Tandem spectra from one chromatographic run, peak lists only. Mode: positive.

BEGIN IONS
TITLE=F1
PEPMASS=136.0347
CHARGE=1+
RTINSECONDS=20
122.0191 100
113.0189 43
84.9598 32
136.0347 32
117.9596 29
91.0543 28
76.9330 23
90.9477 22
119.0491 18
99.0032 15
72.9375 15
70.9422 11
55.9350 7
97.0076 7
END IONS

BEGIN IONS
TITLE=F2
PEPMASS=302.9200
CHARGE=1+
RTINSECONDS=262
88.0216 100
302.9184 30
237.9076 16
201.9424 12
84.9600 8
176.8293 8
173.9960 7
120.0287 7
221.2552 6
70.0135 6
END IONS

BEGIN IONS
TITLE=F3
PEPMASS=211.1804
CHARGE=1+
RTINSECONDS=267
128.9507 100
146.9613 78
86.0966 54
211.1808 54
112.0756 30
88.9526 17
169.9783 6
88.9683 5
206.8915 4
107.0692 4
END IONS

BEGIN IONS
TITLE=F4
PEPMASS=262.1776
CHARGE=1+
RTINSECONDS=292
262.1775 100
90.9769 13
64.9781 6
121.8504 3
69.9314 3
END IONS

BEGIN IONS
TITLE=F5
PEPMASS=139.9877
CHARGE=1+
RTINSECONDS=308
116.9719 100
74.0966 33
56.9652 20
57.9352 17
98.9613 8
139.9885 5
72.9373 4
END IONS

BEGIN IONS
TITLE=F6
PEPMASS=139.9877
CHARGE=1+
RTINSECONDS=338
116.9719 100
74.0966 20
57.9352 15
56.9653 10
98.9612 8
139.9880 6
END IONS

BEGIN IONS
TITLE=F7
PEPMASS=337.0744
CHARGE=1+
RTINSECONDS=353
337.0746 100
197.0587 8
END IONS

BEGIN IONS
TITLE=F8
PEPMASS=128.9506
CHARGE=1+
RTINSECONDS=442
85.0070 100
128.9508 40
112.9665 36
55.9348 28
88.0759 26
86.0065 19
98.0139 19
59.9307 18
86.9414 18
104.9518 17
118.9676 9
88.9685 9
94.0123 8
97.0158 6
END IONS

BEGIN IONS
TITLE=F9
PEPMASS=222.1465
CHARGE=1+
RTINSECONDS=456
222.1466 100
158.9729 22
140.9617 11
119.0499 10
58.0657 8
70.9633 6
50.9491 4
END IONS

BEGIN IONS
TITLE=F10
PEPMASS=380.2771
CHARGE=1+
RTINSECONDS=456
81.0186 100
222.1466 82
145.0432 62
94.0264 39
208.1310 35
184.8890 19
107.0854 19
375.9910 16
69.0260 15
116.9142 15
53.0163 14
END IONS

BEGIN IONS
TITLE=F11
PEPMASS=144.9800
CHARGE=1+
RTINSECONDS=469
121.9661 100
62.9295 17
103.9555 12
144.9821 5
END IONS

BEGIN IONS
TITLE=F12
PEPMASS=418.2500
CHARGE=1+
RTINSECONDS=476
403.2243 100
418.2471 80
404.2296 17
64.9780 8
115.9951 6
289.8025 5
90.9766 5
59.9982 4
END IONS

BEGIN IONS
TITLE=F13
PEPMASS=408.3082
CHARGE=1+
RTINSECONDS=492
81.0187 100
250.1778 68
94.0264 39
266.1729 20
236.1622 19
164.1050 13
150.0889 13
178.1203 12
192.1357 12
206.1523 12
113.0083 11
136.0733 10
108.0419 9
248.1618 8
END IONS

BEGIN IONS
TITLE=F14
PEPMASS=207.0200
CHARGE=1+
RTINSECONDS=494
115.9641 100
133.9747 34
184.0015 11
165.9911 8
156.9908 4
116.9725 4
END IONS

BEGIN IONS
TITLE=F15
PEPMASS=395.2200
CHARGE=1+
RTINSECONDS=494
331.1774 100
189.0056 81
174.9900 70
173.0107 69
349.1898 69
313.1674 40
116.9719 39
177.0056 38
158.9949 35
170.9950 26
203.0228 20
187.0260 14
185.0107 13
167.0364 12
END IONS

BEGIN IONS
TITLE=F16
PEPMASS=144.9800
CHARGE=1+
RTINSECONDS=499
121.9661 100
62.9294 20
103.9556 13
144.9821 5
END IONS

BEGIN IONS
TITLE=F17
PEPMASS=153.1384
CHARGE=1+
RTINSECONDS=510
89.0019 100
153.1385 98
98.0072 52
88.0042 43
112.9667 26
117.9593 24
71.9405 23
97.0094 23
100.0144 22
101.0112 19
135.9701 13
115.9641 11
112.0180 10
90.0007 8
END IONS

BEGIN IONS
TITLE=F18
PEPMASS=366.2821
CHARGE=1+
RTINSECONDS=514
349.2554 100
184.8887 90
111.0262 71
195.1196 13
265.1635 8
185.8892 7
350.2607 7
337.6725 7
248.8294 6
261.1296 6
END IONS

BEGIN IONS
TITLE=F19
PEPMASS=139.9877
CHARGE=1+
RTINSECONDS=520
116.9718 100
74.0966 21
57.9352 16
98.9612 9
139.9878 6
END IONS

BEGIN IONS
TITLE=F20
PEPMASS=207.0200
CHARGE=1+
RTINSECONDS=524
115.9640 100
133.9746 30
184.0016 11
165.9907 6
156.9907 5
116.9722 4
END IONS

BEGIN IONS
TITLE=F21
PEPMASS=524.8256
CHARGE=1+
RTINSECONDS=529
184.8891 100
252.8761 81
320.8634 45
128.9739 7
181.9293 6
92.0972 5
148.9988 5
144.0947 5
END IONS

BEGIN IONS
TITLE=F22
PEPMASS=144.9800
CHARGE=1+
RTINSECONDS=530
121.9660 100
62.9294 19
103.9555 13
144.9820 6
END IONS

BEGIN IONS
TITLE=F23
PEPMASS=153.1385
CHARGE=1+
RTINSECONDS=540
153.1386 100
89.0021 36
98.0073 22
100.0142 16
88.0042 15
112.0178 9
117.9594 9
97.0099 8
101.0111 7
90.0007 5
135.9704 4
111.0202 3
140.9756 2
115.9640 2
END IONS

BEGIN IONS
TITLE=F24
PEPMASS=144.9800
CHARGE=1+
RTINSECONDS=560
121.9661 100
62.9294 18
103.9555 13
144.9821 6
END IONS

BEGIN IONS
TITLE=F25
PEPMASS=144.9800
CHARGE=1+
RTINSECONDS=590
121.9660 100
62.9294 18
103.9555 13
144.9820 6
END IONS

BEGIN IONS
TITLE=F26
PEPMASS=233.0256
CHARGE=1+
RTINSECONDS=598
104.0083 100
87.9771 60
147.0137 11
105.0036 8
210.8957 7
216.1204 6
52.9125 5
END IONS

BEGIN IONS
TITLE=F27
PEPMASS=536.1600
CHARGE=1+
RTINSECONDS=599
299.0611 100
167.0554 47
91.0574 26
149.0449 18
73.0469 13
300.0621 13
344.9774 11
281.0512 10
415.0379 8
239.0945 8
195.9706 8
359.0285 8
263.9575 7
223.0635 5
END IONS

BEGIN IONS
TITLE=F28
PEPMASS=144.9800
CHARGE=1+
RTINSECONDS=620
121.9661 100
62.9294 17
103.9555 13
144.9821 6
END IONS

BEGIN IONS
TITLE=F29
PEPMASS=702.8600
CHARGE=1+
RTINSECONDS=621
226.9515 100
90.9766 70
158.9643 69
362.9244 8
308.2404 8
54.0571 5
77.9679 5
END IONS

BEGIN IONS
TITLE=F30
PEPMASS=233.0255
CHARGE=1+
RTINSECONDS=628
104.0082 100
87.9770 48
147.0141 25
210.8990 7
105.0038 7
50.9673 5
END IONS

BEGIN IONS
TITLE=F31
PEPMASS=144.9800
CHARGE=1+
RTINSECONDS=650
121.9660 100
62.9294 19
103.9555 13
144.9820 6
END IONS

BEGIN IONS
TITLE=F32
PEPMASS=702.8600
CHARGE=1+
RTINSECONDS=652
226.9521 100
158.9643 55
90.9764 53
507.7918 9
91.1010 6
END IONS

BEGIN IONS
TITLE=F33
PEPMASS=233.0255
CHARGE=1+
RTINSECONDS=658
104.0083 100
87.9771 65
147.0139 37
187.8829 10
105.0033 9
122.0421 8
225.9299 7
68.0084 6
55.9537 6
50.9503 6
END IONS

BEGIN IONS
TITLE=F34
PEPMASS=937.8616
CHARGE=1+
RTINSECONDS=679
229.0015 100
213.0065 36
214.9859 36
247.0110 22
197.0109 12
232.9974 10
338.9414 7
85.0282 6
359.8427 6
58.0400 5
122.9180 5
END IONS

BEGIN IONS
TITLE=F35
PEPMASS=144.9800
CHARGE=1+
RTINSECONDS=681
121.9661 100
62.9294 18
103.9555 13
144.9821 5
END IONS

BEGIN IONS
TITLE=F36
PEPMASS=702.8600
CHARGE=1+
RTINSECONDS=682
226.9520 100
158.9639 59
90.9765 53
317.1731 7
153.1475 7
286.1458 7
106.9232 6
66.0809 6
77.0752 5
84.9754 5
END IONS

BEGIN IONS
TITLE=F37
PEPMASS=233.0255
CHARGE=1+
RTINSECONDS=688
104.0083 100
87.9770 63
147.0141 32
105.0034 8
229.7371 8
187.8842 8
END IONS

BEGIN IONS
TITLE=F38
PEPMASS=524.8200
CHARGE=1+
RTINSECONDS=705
184.8890 100
252.8763 66
320.8639 21
90.9768 8
64.9778 7
396.2730 6
279.9220 6
121.9058 6
232.0191 6
400.6678 5
115.1500 4
END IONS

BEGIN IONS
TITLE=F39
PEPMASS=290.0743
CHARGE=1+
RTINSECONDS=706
267.0588 100
90.9766 44
124.0867 43
166.0975 28
265.0426 24
221.9206 11
290.0739 9
163.0181 6
205.9255 6
150.9932 6
125.0711 5
165.1130 5
224.8070 5
109.9787 5
END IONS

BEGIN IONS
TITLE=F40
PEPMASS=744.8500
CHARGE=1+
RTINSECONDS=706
200.9522 100
64.9778 66
336.9266 26
90.9766 7
158.9640 6
226.9517 5
404.9148 4
END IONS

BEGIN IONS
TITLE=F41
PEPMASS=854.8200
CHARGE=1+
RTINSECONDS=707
174.9529 100
200.9524 53
64.9778 45
310.9277 44
90.9766 32
378.9154 26
158.9642 21
242.9409 12
226.9521 10
558.9932 6
396.7472 6
173.8852 5
544.8486 5
591.8716 5
END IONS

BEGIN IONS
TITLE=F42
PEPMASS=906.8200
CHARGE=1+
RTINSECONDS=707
226.9516 100
158.9641 54
90.9767 37
362.9264 13
430.9128 8
294.9389 5
END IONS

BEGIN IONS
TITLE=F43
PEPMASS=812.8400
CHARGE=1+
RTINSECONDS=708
200.9521 100
64.9777 46
336.9265 22
90.9764 12
158.9646 9
226.9525 7
404.9170 6
END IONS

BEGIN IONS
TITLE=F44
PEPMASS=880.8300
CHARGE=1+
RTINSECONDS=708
200.9521 100
64.9778 40
336.9279 23
90.9770 12
226.9527 11
404.9184 10
158.9648 9
END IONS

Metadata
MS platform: Q Exactive
Study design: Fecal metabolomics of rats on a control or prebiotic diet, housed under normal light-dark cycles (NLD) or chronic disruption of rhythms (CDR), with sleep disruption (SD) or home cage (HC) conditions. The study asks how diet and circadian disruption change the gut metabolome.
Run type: blank
Study: ONR Primary - Rat - fecal
